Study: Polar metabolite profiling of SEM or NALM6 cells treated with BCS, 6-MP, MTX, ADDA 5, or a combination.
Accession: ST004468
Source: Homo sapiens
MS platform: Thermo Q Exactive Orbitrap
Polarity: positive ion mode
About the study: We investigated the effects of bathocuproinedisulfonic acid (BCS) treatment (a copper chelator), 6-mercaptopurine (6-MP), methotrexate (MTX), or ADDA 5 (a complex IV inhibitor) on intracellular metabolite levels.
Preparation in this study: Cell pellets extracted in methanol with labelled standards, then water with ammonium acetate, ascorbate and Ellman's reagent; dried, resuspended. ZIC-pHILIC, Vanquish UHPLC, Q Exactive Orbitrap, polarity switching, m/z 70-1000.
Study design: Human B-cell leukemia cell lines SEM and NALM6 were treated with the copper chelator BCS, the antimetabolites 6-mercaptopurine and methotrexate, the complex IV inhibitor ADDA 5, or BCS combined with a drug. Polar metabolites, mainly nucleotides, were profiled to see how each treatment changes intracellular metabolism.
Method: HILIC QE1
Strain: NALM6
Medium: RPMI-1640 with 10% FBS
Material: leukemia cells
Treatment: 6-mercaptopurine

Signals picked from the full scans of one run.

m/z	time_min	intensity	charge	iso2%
376.087	9.33	6.8e4	-	-
428.083	9.35	5.6e5	-	-
368.082	9.35	5.2e5	-	-
236.076	9.35	4.0e5	-	-
233.026	9.35	3.9e5	-	-
146.044	9.35	3.4e5	-	-
208.045	9.35	3.1e5	-	-
178.050	9.35	3.1e5	-	-
224.076	9.35	2.9e5	-	-
273.071	9.35	2.7e5	-	-
351.043	9.35	2.7e5	-	-
192.086	9.35	2.7e5	-	-
113.023	9.35	2.3e5	-	-
415.119	9.35	2.1e5	-	-
345.056	9.35	1.6e5	-	-
182.044	9.35	1.3e5	-	-
433.039	9.35	1.2e5	-	-
326.107	9.35	1.1e5	-	-
177.050	9.35	1.1e5	-	-
335.097	9.35	7.6e4	-	-
141.018	9.38	9.8e4	-	-
349.054	9.41	2.5e5	-	-
406.058	9.41	2.2e5	-	-
387.064	9.41	1.0e5	-	-
383.092	9.41	1.0e5	-	-
102.091	9.41	7.4e4	-	-
199.144	9.41	6.9e4	-	-
285.071	9.43	4.7e5	-	-
354.102	9.43	4.6e5	-	-
158.044	9.43	3.9e5	-	-
206.066	9.43	3.6e5	-	-
236.124	9.43	3.5e5	-	-
168.029	9.43	3.4e5	-	-
164.055	9.43	2.9e5	-	-
186.040	9.43	1.9e5	-	-
361.086	9.43	1.9e5	-	-
290.086	9.43	1.8e5	-	-
262.103	9.43	1.6e5	-	-
356.129	9.43	1.5e5	-	-
171.040	9.43	1.4e5	-	-
335.108	9.43	1.3e5	-	-
277.066	9.43	1.3e5	-	-
757.088	9.43	1.0e5	-	-
284.097	9.43	9.8e4	-	-
368.100	9.43	8.1e4	-	-
396.113	9.43	8.1e4	-	-
113.034	9.43	6.6e4	-	-
213.048	9.46	5.0e5	-	-
350.119	9.46	2.0e5	-	-
444.078	9.46	1.6e5	-	-
317.061	9.46	1.0e5	-	-
761.587	9.46	8.5e4	-	-
354.227	9.46	6.3e4	-	-
355.097	9.49	2.2e5	-	-
363.054	9.49	1.9e5	-	-
85.076	9.49	1.5e5	-	-
226.055	9.49	1.2e5	-	-
144.138	9.49	9.6e4	-	-
426.068	9.49	9.5e4	-	-
337.135	9.49	8.5e4	-	-
338.157	9.49	8.3e4	-	-
231.011	9.51	6.6e5	-	-
131.118	9.51	3.1e5	-	-
288.071	9.51	2.6e5	-	-
249.119	9.51	1.2e5	-	-
141.040	9.51	1.2e5	-	-
105.110	9.51	8.9e4	-	-
128.070	9.51	7.8e4	-	-
252.992	9.51	7.7e4	-	-
170.117	9.51	7.5e4	-	-
406.038	9.51	6.7e4	-	-
312.126	9.51	6.5e4	-	-
244.045	9.54	3.6e5	-	-
186.062	9.54	1.4e5	-	-
290.240	9.54	7.3e4	-	-
337.087	9.57	7.7e5	1	-
209.003	9.57	2.4e5	-	-
377.082	9.57	2.0e5	-	-
607.100	9.57	1.2e5	-	-
218.077	9.57	1.0e5	-	-
356.167	9.57	8.7e4	-	-
160.097	9.57	7.2e4	-	-
136.112	9.57	6.5e4	-	-
150.026	9.57	6.3e4	-	-
181.097	9.57	5.6e4	-	-
197.092	9.60	4.7e5	-	-
397.165	9.60	1.0e5	-	-
371.129	9.62	3.7e5	-	-
324.058	9.62	1.1e5	-	-
722.509	9.62	1.1e5	-	-
385.087	9.62	1.0e5	-	-
201.050	9.62	9.8e4	-	-
481.130	9.62	8.9e4	-	-
234.108	9.62	8.6e4	-	-
169.060	9.62	8.3e4	-	-
412.389	9.62	8.0e4	-	-
248.087	9.62	7.9e4	-	-
154.061	9.62	7.2e4	-	-
548.228	9.62	7.0e4	-	-
403.098	9.62	6.8e4	-	-
436.222	9.62	6.7e4	-	-
335.073	9.68	5.6e5	-	-
518.256	9.68	3.5e5	1	-
124.083	9.68	2.8e5	-	-
172.024	9.68	2.4e5	-	-
332.108	9.68	1.8e5	-	-
461.358	9.68	1.4e5	-	-
124.094	9.68	1.1e5	-	-
357.055	9.68	1.1e5	-	-
124.124	9.68	9.6e4	-	-
428.384	9.68	9.3e4	-	-
220.092	9.68	8.0e4	-	-
365.101	9.68	7.0e4	-	-
147.091	9.68	6.8e4	-	-
152.047	9.68	6.1e4	-	-
140.126	9.68	5.9e4	-	-
183.040	9.68	5.8e4	-	-
173.201	9.68	5.0e4	-	-
340.105	9.70	9.0e4	-	-
410.373	9.70	8.4e4	-	-
138.091	9.70	8.2e4	-	-
258.071	9.70	6.9e4	-	-
282.132	9.70	6.4e4	-	-
95.060	9.70	6.0e4	-	-
135.101	9.70	5.8e4	-	-
295.077	9.73	2.0e5	-	-
280.066	9.73	1.7e5	-	-
386.080	9.73	7.2e4	-	-
198.149	9.73	7.1e4	-	-
150.127	9.73	7.0e4	-	-
172.133	9.73	6.8e4	-	-
159.149	9.73	5.8e4	-	-
229.199	9.73	5.6e4	-	-
133.079	9.73	4.6e4	-	-
319.076	9.76	4.8e5	1	-
364.098	9.76	4.1e5	-	-
306.082	9.76	1.8e5	-	-
522.251	9.76	7.3e4	-	-
112.075	9.76	5.9e4	-	-
376.086	9.76	5.6e4	-	-
430.108	9.79	1.8e5	-	-
394.097	9.79	1.1e5	-	-
360.054	9.79	9.3e4	-	-
279.082	9.79	7.3e4	-	-
351.045	9.79	6.8e4	-	-
237.163	9.79	6.4e4	-	-
495.109	9.79	6.0e4	-	-
234.077	9.79	5.7e4	-	-
179.045	9.79	4.6e4	-	-
447.136	9.79	4.2e4	-	-
150.997	9.81	7.4e4	-	-
250.055	9.81	7.1e4	-	-
135.055	9.81	5.4e4	-	-
206.044	9.81	4.4e4	-	-
391.036	9.84	8.9e4	-	-
385.027	9.87	1.6e5	-	-
484.129	9.89	2.6e5	1	-
228.050	9.89	1.2e5	-	-
221.055	9.89	5.5e4	-	-
489.084	9.92	5.6e5	1	9
598.000	9.92	5.0e5	1	-
329.061	9.92	4.3e5	-	-
182.165	9.92	1.1e5	-	-
467.101	9.92	9.9e4	-	-
176.139	9.92	8.6e4	-	-
503.230	9.92	7.9e4	-	-
228.232	9.92	7.8e4	-	-
342.043	9.92	7.0e4	-	-
525.280	9.92	6.7e4	-	-
199.144	9.92	6.1e4	-	-
500.022	9.92	6.1e4	-	-
270.148	9.92	5.9e4	-	-
449.089	9.92	5.8e4	-	-
393.290	9.92	4.8e4	-	-
362.069	9.95	3.6e5	-	-
346.087	9.95	2.5e5	-	-
230.113	9.95	9.2e4	-	-
158.165	9.95	6.5e4	-	-
188.175	9.95	6.0e4	-	-
323.080	9.98	7.7e4	-	-
363.103	9.98	5.8e4	-	-
161.055	9.98	5.6e4	-	-
305.141	9.98	5.0e4	-	-
376.134	10.00	9.1e4	-	-
222.060	10.00	7.1e4	-	-
146.165	10.00	5.8e4	-	-
325.124	10.00	5.6e4	-	-
212.212	10.00	4.9e4	-	-
346.076	10.00	4.2e4	-	-
392.129	10.00	4.1e4	-	-
346.124	10.03	7.4e4	-	-
393.102	10.03	6.8e4	-	-
261.071	10.08	6.8e5	1	-
349.087	10.08	6.3e5	1	-
389.080	10.08	5.7e5	1	-
318.093	10.08	2.6e5	-	-
274.055	10.08	2.4e5	-	-
376.098	10.08	1.4e5	-	-
358.124	10.08	8.4e4	-	-
482.996	10.08	8.2e4	-	-
295.056	10.08	7.7e4	-	-
288.082	10.08	7.2e4	-	-
338.090	10.08	7.1e4	-	-
297.100	10.08	6.5e4	-	-
149.082	10.08	4.6e4	-	-
391.098	10.11	6.6e5	1	-
304.066	10.11	6.2e5	1	-
331.077	10.11	5.0e5	1	-
308.097	10.11	4.0e5	-	-
442.063	10.11	3.5e5	-	-
252.993	10.11	2.8e5	-	-
338.071	10.11	2.0e5	-	-
366.103	10.11	1.9e5	-	-
437.091	10.11	1.9e5	-	-
229.045	10.11	1.7e5	-	-
282.082	10.11	1.6e5	-	-
310.076	10.11	1.6e5	-	-
447.018	10.11	1.1e5	-	-
406.097	10.11	1.1e5	-	-
337.031	10.11	1.1e5	-	-
199.144	10.11	7.8e4	-	-
410.122	10.11	7.2e4	-	-
586.093	10.11	7.1e4	-	-
283.078	10.11	6.8e4	-	-
599.995	10.11	6.7e4	-	-
411.124	10.11	6.4e4	-	-
348.092	10.11	6.3e4	-	-
253.045	10.11	6.3e4	-	-
409.108	10.11	6.2e4	-	-
281.098	10.11	6.0e4	-	-
364.087	10.11	5.9e4	-	-
366.114	10.11	5.9e4	-	-
175.071	10.11	5.9e4	-	-
497.125	10.11	5.8e4	-	-
169.060	10.11	5.7e4	-	-
260.185	10.11	5.6e4	-	-
174.076	10.11	5.4e4	-	-
315.081	10.11	5.3e4	-	-
537.191	10.11	5.3e4	-	-
365.118	10.11	4.7e4	-	-
380.118	10.11	4.6e4	-	-
280.101	10.11	4.6e4	-	-
231.011	10.14	3.3e5	-	-
476.033	10.14	1.9e5	-	-
336.103	10.14	1.9e5	-	-
226.055	10.14	1.7e5	-	-
458.022	10.14	1.2e5	-	-
330.045	10.14	1.1e5	-	-
441.066	10.14	9.1e4	-	-
227.066	10.14	5.7e4	-	-
374.362	10.14	4.8e4	-	-
589.044	10.17	3.2e5	-	-
277.066	10.17	2.6e5	-	-
470.114	10.17	1.0e5	-	-
286.055	10.17	7.9e4	-	-
118.065	10.17	4.7e4	-	-
420.318	10.17	4.6e4	-	-
334.076	10.19	2.8e5	-	-
461.103	10.19	1.2e5	-	-
247.093	10.19	1.2e5	-	-
567.061	10.19	1.1e5	-	-
479.114	10.19	1.0e5	-	-
97.028	10.19	7.9e4	-	-
217.082	10.19	7.9e4	-	-
180.050	10.19	7.6e4	-	-
431.093	10.19	7.0e4	-	-
311.108	10.19	5.4e4	-	-
216.018	10.19	5.2e4	-	-
734.060	10.19	5.1e4	-	-
529.987	10.22	6.9e5	-	-
422.035	10.22	6.8e5	1	-
291.129	10.22	5.2e5	-	-
333.092	10.22	3.7e5	1	-
561.921	10.22	2.5e5	-	-
252.071	10.22	2.0e5	-	-
737.994	10.22	1.9e5	-	-
403.118	10.22	1.8e5	-	-
529.969	10.22	1.8e5	1	36
602.948	10.22	1.7e5	-	-
426.991	10.22	1.2e5	-	-
407.129	10.22	1.1e5	-	-
452.103	10.22	8.5e4	-	-
124.050	10.22	8.1e4	-	-
567.969	10.22	7.4e4	-	-
99.074	10.22	7.2e4	-	-
379.097	10.22	7.1e4	-	-
128.070	10.22	5.8e4	-	-
912.004	10.22	5.7e4	-	-
545.958	10.22	5.6e4	-	-
289.055	10.22	4.7e4	-	-
150.026	10.22	4.4e4	-	-
348.070	10.25	4.2e5	-	-
570.998	10.25	2.8e5	1	-
344.108	10.25	2.0e5	-	-
563.922	10.25	1.4e5	1	56
316.065	10.25	8.8e4	-	-
362.157	10.25	7.1e4	-	-
589.009	10.25	6.6e4	-	-
523.997	10.25	6.4e4	-	-
454.997	10.25	6.1e4	-	-
284.098	10.25	5.9e4	-	-
508.041	10.25	5.7e4	-	-
160.097	10.25	5.4e4	-	-
551.967	10.25	5.0e4	-	-
393.113	10.25	4.8e4	-	-
317.061	10.27	2.4e5	-	-
311.054	10.27	6.2e4	-	-
445.177	10.27	5.4e4	-	-
467.114	10.27	5.0e4	-	-
428.036	10.30	5.1e5	1	-
180.044	10.30	9.9e4	-	-
530.989	10.30	7.9e4	-	-
195.977	10.30	4.4e4	-	-
385.108	10.30	4.3e4	-	-
303.047	10.30	4.2e4	-	-
746.098	10.33	1.2e5	-	-
355.098	10.33	9.3e4	-	-
376.087	10.33	6.9e4	-	-
403.145	10.33	6.4e4	-	-
349.074	10.33	6.3e4	-	-
229.199	10.33	6.2e4	-	-
150.127	10.33	5.8e4	-	-
288.071	10.33	5.7e4	-	-
124.095	10.33	5.0e4	-	-
330.336	10.33	5.0e4	-	-
156.138	10.33	4.9e4	-	-
151.050	10.33	4.6e4	-	-
335.071	10.36	3.4e5	-	-
207.061	10.36	1.3e5	-	-
272.076	10.36	9.0e4	-	-
154.061	10.36	5.0e4	-	-
254.120	10.38	4.4e4	-	-
161.071	10.38	4.3e4	-	-
181.990	10.38	4.0e4	-	-
359.069	10.41	2.0e5	-	-
177.050	10.41	5.4e4	-	-
450.018	10.41	4.5e4	-	-
391.044	10.44	2.2e5	-	-
251.087	10.44	1.5e5	-	-
363.066	10.44	1.3e5	-	-
394.109	10.44	8.9e4	-	-
382.109	10.44	8.6e4	-	-
569.009	10.44	8.2e4	-	-
283.018	10.44	5.7e4	-	-
170.117	10.44	5.2e4	-	-
384.077	10.44	5.2e4	-	-
280.114	10.44	5.2e4	-	-
393.290	10.44	5.1e4	-	-
203.102	10.44	4.8e4	-	-
135.055	10.44	4.4e4	-	-
96.044	10.44	4.3e4	-	-
422.092	10.44	4.2e4	-	-
253.118	10.44	3.8e4	-	-
201.050	10.44	3.8e4	-	-
247.056	10.46	7.9e5	1	-
362.119	10.46	2.7e5	-	-
334.088	10.46	1.3e5	-	-
269.037	10.46	7.7e4	-	-
88.112	10.46	7.1e4	-	-
115.123	10.46	6.4e4	-	-
356.082	10.46	6.3e4	-	-
211.035	10.46	6.2e4	-	-
159.149	10.46	5.9e4	-	-
618.073	10.46	5.9e4	-	-
342.081	10.46	5.2e4	-	-
268.967	10.46	4.9e4	-	-
462.087	10.46	4.9e4	-	-
315.082	10.46	4.8e4	-	-
151.096	10.46	4.7e4	-	-
466.131	10.46	4.7e4	-	-
308.061	10.46	4.1e4	-	-
375.114	10.49	5.0e5	1	-
387.064	10.49	7.1e4	-	-
168.029	10.49	5.2e4	-	-
172.141	10.49	4.4e4	-	-
365.026	10.49	4.3e4	-	-
205.082	10.49	4.1e4	-	-
365.069	10.52	1.3e5	-	-
370.097	10.52	1.3e5	-	-
360.113	10.52	1.1e5	-	-
495.109	10.52	7.0e4	-	-
307.066	10.52	6.7e4	-	-
513.119	10.52	6.3e4	-	-
149.082	10.52	5.5e4	-	-
110.071	10.52	5.5e4	-	-
102.091	10.52	5.4e4	-	-
249.071	10.52	5.3e4	-	-
246.060	10.52	5.3e4	-	-
129.066	10.52	5.3e4	-	-
196.982	10.52	4.7e4	-	-
158.165	10.52	4.3e4	-	-
186.039	10.52	3.9e4	-	-
181.008	10.55	2.9e5	-	-
441.079	10.55	1.8e5	-	-
366.066	10.55	1.1e5	-	-
265.066	10.55	6.5e4	-	-
206.055	10.55	4.8e4	-	-
131.085	10.55	4.7e4	-	-
182.044	10.55	3.6e4	-	-
105.110	10.57	7.1e4	-	-
